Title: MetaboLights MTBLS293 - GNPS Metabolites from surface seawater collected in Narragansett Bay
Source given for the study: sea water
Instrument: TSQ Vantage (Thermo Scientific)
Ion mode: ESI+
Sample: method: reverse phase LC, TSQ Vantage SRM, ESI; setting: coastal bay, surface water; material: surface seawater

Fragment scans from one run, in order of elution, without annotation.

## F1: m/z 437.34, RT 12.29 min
strong (>30%): 392.0166
medium (5-30%): 428.3612 391.2799 401.1039 419.1267 393.2557 400.1868 419.9210
weak (<5%): 383.4023 345.8410 402.4738 410.3336 428.9117 177.1196 359.2283 227.2407 405.4921

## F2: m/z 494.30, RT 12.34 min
strong (>30%): 177.0584 221.1026 265.1163 243.0460 199.0317
medium (5-30%): 472.1467 441.6650 458.7430 286.9861 308.9494 331.0259 371.3156 450.0614 476.4939 406.1172 485.1646 285.7162 483.2346 353.1758 219.0205 146.0118 245.0354
weak (<5%): 212.2173 444.8636 475.9502 223.9485 428.1985 195.2073 375.9999 331.7008 327.2859

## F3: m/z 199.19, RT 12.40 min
strong (>30%): 157.9626
medium (5-30%): 181.0131 110.9325 82.9604 83.9015 121.9836 157.1076 107.9860 96.9607 163.0071
weak (<5%): 98.0044 112.0345 80.9726 96.0012 95.0153 69.0057 177.9911 149.1360 101.0273 94.1025 140.1722 100.0323 155.0864 113.9486 81.9837 154.0856

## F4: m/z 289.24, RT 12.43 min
strong (>30%): 247.8903
medium (5-30%): 196.0379 271.0980 144.9179 280.7776 261.1395 195.1659 126.9947 215.0101 226.2583 208.2578 217.2051
weak (<5%): 253.2928 159.0407 224.9592 183.0582 268.9444 220.8333

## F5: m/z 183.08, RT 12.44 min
strong (>30%): 154.9612
medium (5-30%): 126.9436 164.9362

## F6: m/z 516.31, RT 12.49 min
strong (>30%): 221.0605 177.0238 198.9588
medium (5-30%): 472.1459 242.9755 441.2563 168.0943 309.1561 494.2127 503.2274 265.0978 353.1537 374.2237 499.2096 283.1926
weak (<5%): 485.1535 339.0149 493.5905 450.2651 397.3213 470.1721 471.1690 218.9144 454.9929 374.8860 473.4053 330.7843 507.4571 463.1217

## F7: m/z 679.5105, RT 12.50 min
strong (>30%): 661.5027
medium (5-30%): 435.3784 209.0569 336.1747 452.3173
weak (<5%): 453.4397 562.4575 662.3401 436.2968 226.0978 471.3593 643.4902 326.3255

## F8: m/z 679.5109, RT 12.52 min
strong (>30%): 661.4933 662.4493
medium (5-30%): 435.3379 209.1250 436.3110 336.1921
weak (<5%): 453.3962 452.4350 226.1318 210.1444 562.3463 326.3847 643.4535

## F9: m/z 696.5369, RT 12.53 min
strong (>30%): 679.3617 599.5775 464.2542 678.7640 634.8104 639.2456
medium (5-30%): 495.1114 660.2939 668.3587
weak (<5%): 621.6667

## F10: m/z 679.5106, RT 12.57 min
strong (>30%): 662.4615
medium (5-30%): 663.4453 436.2837 435.3758
weak (<5%): 336.1413 210.2512 337.2674 209.2167 453.2906 644.4380 454.2892 437.3820 563.2292

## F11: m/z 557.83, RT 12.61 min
strong (>30%): 549.1773 548.2528
medium (5-30%): 210.1577 232.0825 254.1476 550.0258 505.0822 298.0947 465.4949 535.2896 495.9785 407.9427 341.9951 232.7814
weak (<5%): 496.6073 526.9780 428.2260 230.9343 539.1371 353.3533 539.7385 363.4208 276.1266 540.4842 430.3086 437.4196 293.3387 196.0724 262.0519 394.2454

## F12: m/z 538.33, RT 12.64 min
strong (>30%): 176.9606 242.9032 265.1222 220.9972 199.1181 308.9455 494.3297
medium (5-30%): 516.6855 406.2769 397.0969 175.0256 445.1270 327.1103 309.7108 450.2499 521.2482 375.0375 161.1659 461.9257 472.4273 520.4547 439.0581 352.8181 488.2010 428.0316 530.2455 223.1187 483.3303
weak (<5%): 219.2452 503.2391 226.9106 456.8805 318.2798 415.3459

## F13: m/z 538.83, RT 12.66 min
strong (>30%): 220.9987 243.1176 199.1073 177.0905 494.3283 264.9755 516.1951 516.8606 286.9258 353.0334
medium (5-30%): 308.9366 484.8128 397.2549 472.3294 283.0891 265.7172 530.7731 167.9329 495.2376 441.1802 520.2788 239.0676 218.9335 264.3064 517.4860 480.3470 262.9025 485.4629 371.0433 459.4506
weak (<5%): 527.0320 496.3408 287.7535

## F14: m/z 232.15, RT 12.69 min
strong (>30%): 106.9007 170.0261
medium (5-30%): 88.9199
weak (<5%): 190.9170 174.2139 187.2367

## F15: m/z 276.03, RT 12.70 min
strong (>30%): 234.8614
medium (5-30%): 258.1350 259.0054 244.9498 270.1414
weak (<5%): 234.2221 215.0028 180.1902 186.0797 216.2309 207.9802 257.0440 81.1127 243.2436

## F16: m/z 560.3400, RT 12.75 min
strong (>30%): 221.2258 199.0211 516.2185 243.0926 264.8733 177.0626 353.2414 538.1398
medium (5-30%): 484.9901 542.8348 506.9583 397.4115 547.1292 441.4039 472.2546 175.0712 529.1533 541.6152 310.3630 221.8858 327.1424 518.7820 283.2646 286.9470 538.9051 427.5097 354.0918 525.4265 515.0035 459.2177 542.3216 381.1164 544.9504 309.2890 443.1881 489.3191

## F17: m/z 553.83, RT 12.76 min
strong (>30%): 309.1081 545.1635 530.4928 199.0967 242.8633 531.1426 494.0979 536.1967 446.4065 535.1818 480.2670 273.0355
medium (5-30%): 358.2596 370.4507 349.0942 499.2126 503.2280 264.7597 324.6552 411.1482 225.9727 367.0657 344.0078 176.8646 294.3457 270.3121 323.3129 235.1356 279.0099 419.1538 441.1702

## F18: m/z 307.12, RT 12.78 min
strong (>30%): 185.0310 277.1075 183.0262
medium (5-30%): 288.8961 278.0666 262.0339 263.1428 290.0298 197.0412 185.9625 275.0880
weak (<5%): 91.0083 184.0178 152.0089 200.9785

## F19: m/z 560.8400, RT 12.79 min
strong (>30%): 221.0540 242.9940 264.9824 177.1014 352.9252 538.6484 538.0082
medium (5-30%): 516.3844 198.8400 309.1081 485.3277 283.1779 397.1675 516.9465 418.9937 441.1027 541.9000 503.2235 263.0324 484.0604 175.1031 443.1778 294.9213 374.9109 239.1233
weak (<5%): 267.2141 195.0281 483.0117 442.3168 494.6719 395.0705

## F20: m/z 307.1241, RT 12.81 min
strong (>30%): 184.9916 277.1134 278.0466 183.0359
medium (5-30%): 186.0312 263.0955 262.0297 197.0342 275.0835 184.0212 264.1225
weak (<5%): 90.9022 201.0228 290.1818 279.1774 276.0791 139.0446 109.0309 186.8892

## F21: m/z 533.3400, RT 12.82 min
strong (>30%): 524.6786
medium (5-30%): 516.5995 516.0641 317.2365 220.9119 525.3332 472.2510 265.2198
weak (<5%): 361.6648 503.0036 480.3604 427.3381 428.1159 489.9228 499.0347 339.8163 239.1327 514.4953 334.2456

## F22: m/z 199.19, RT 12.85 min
strong (>30%): 157.9214
medium (5-30%): 181.0423 110.9728 82.9567 178.2207
weak (<5%): 98.0464 113.9723 97.0220 83.9128 69.8890 81.0396 68.8817 111.9730 92.9976 122.1248 107.0041 67.9540 121.0058 93.9133 99.9934 149.1270 141.1812 126.1502 71.9815 74.0640

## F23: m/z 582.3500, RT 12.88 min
strong (>30%): 221.1863 177.0660 560.0569 518.4218 441.0621
medium (5-30%): 572.5116 516.2100 199.0674 528.9475 564.7499 283.0500 236.2778 428.2325 243.2245 309.3482 286.8487 327.2419 478.1030 351.0471 476.8886 529.6295 308.7184 331.2448 560.9103 265.2640 284.0291 243.8265 371.3467 361.1969
weak (<5%): 523.2725 494.7989 273.2031 451.8853

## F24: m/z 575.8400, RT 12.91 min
strong (>30%): 567.1264 411.1029 529.1309 251.0987 531.6143 524.9777 324.2922 527.4412 220.9453 295.8968 190.8618 401.9839 243.2459 235.0791
medium (5-30%): 270.1490 323.2011 180.2093 368.3514 356.2243 228.0188 514.5191 253.1949 480.6821 507.4336 463.5345 558.8030

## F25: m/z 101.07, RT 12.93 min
strong (>30%): 59.9452 58.9170
medium (5-30%): 83.0340 91.3866 55.0934

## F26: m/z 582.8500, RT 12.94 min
strong (>30%): 538.1125 177.2122 265.0088 221.1023 560.1160 199.2273 242.9453 529.2383 397.2561
medium (5-30%): 175.0502 309.0346 283.0089 522.8922 371.1116 496.1678 287.0098 441.1953 560.8208 551.4679 311.1678 351.0771 530.2122 204.9653 565.9086 297.1429 326.9241 415.0638 516.5483 178.1632 353.0769 248.8060 547.4481 459.3681 561.3991 544.9552

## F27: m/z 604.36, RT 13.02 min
strong (>30%): 220.9792 582.2189
medium (5-30%): 265.2951 242.9208 199.0019 309.1280 573.1407 177.1180 591.1995 351.1132 529.4988 459.2402 586.0019 331.1706 503.0957 585.4102 553.3469 262.8084 515.9147 594.6964 397.1635 535.5585 311.2616 538.4136
weak (<5%): 528.9065 428.2850 547.3235 267.1328 561.4499 241.8739

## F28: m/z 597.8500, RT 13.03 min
strong (>30%): 220.9754 243.2371 327.0764 524.3318 258.8903 482.9943 575.9640 580.3933 295.2430 589.1637 540.6780 564.3827 265.2895 446.3086 554.2944 537.8427 458.2632 402.2334 421.8268
medium (5-30%): 404.6706 357.2003 523.1973 553.6948 588.4882 441.1121 184.1415 193.2281 356.2289 282.1769 395.2046 205.7918 258.0289

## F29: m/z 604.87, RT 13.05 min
strong (>30%): 264.9839 221.0361 582.3677 560.2612 560.7620 587.5688 507.5343
medium (5-30%): 176.9124 199.0210 371.3795 591.2585 309.2345 243.0365 547.2342 485.2390 459.6825 570.1978 355.0948 174.9324 583.0657 529.2642 447.1859 561.3134 415.3320 412.0981 397.0811 441.1950 483.2318 568.5298 389.1119 264.0983 586.1128

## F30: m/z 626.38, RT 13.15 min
strong (>30%): 309.1107 243.1561 334.6676 591.0289 399.2803 531.5477 511.5828 465.3084 264.9593
medium (5-30%): 560.3463 406.3339 582.1635 492.9022 333.3328 326.8889 371.4491 604.4818 579.7852 271.2847 547.3217 608.1147 562.9514 405.4453 402.2941 580.8582 400.2223 221.2561
weak (<5%): 485.5000

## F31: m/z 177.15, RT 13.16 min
strong (>30%): 158.9707 148.9660
medium (5-30%): 100.9560 86.9378 135.1097
weak (<5%): 130.9729 133.0466 135.9911 103.0852 156.0511 119.0645 159.9259

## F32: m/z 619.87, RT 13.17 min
strong (>30%): 323.0918 429.0436 445.9129 590.6794 565.5869 510.5442 346.6825 344.6904 601.0153 503.4001 330.1833 235.0472 361.3349 281.3010 309.0569 324.3937 298.1167 371.4490 591.3378 522.9970 412.7816 491.2520 604.0959 568.3998
medium (5-30%): 278.8843 236.7299 602.1195 529.5792 597.7045 251.8771 459.2034 358.1971 578.5255 583.8646

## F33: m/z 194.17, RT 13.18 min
strong (>30%): 152.8241
medium (5-30%): 177.0107 134.9230 58.0055 175.8809
weak (<5%): 170.9183 166.1447 151.9351 99.8840

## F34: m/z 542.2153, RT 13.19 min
strong (>30%): 524.1285
medium (5-30%): 377.2769 395.0571 506.1986
weak (<5%): 269.2753

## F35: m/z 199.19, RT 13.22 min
strong (>30%): 157.9208
medium (5-30%): 181.0721 107.9570 110.9534 82.0189 97.9629 99.9905 96.8740 68.9794
weak (<5%): 157.0831 93.9918 84.0674 107.0506 163.0253 114.8969 123.0188 139.1726 71.9337 178.0941 121.0961 167.1261 111.9979 85.9586 79.8899 182.1357 80.8712

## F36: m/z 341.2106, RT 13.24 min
strong (>30%): 313.1959 161.0763 295.1880 221.0569 284.9481 323.2381 267.1092 257.1682
medium (5-30%): 202.9136 104.9759 197.1287 133.0156 210.9684 239.0350 305.1751 157.1707 206.9299 159.0836 189.1701 212.9867 179.1933 225.0490 162.9331 277.0500 235.0558 145.0552 195.1206 142.9908 175.1817 223.1437 241.1541 209.0693 164.9959 312.1091 149.0116 237.2106

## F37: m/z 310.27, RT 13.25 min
strong (>30%): 242.1204 240.1212
medium (5-30%): 224.1253 186.0707 100.0051 172.1998 293.1516
weak (<5%): 292.1655 156.0912 265.0062 268.9958 174.0561 154.0119 238.0471

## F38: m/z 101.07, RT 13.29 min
strong (>30%): 58.9081
medium (5-30%): 82.9809
weak (<5%): 72.9657 80.0262

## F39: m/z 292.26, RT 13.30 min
strong (>30%): 224.1320 222.1404
medium (5-30%): 168.0773 137.9877 154.1319 156.1545 100.0735
weak (<5%): 274.0577

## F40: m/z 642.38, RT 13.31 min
strong (>30%): 220.9738 583.9534 624.8345 200.0471 295.1133 619.9825 272.1359 250.2266 358.2813 274.0720 199.1849 446.3080 585.0278 367.1814 598.2010 589.5353
medium (5-30%): 559.7800 316.3441 352.0832 309.0795 303.0827 550.1165 620.8675 415.2806 515.2102 505.7735 283.1308 608.4744 297.0344 282.0408 326.0000 494.2500
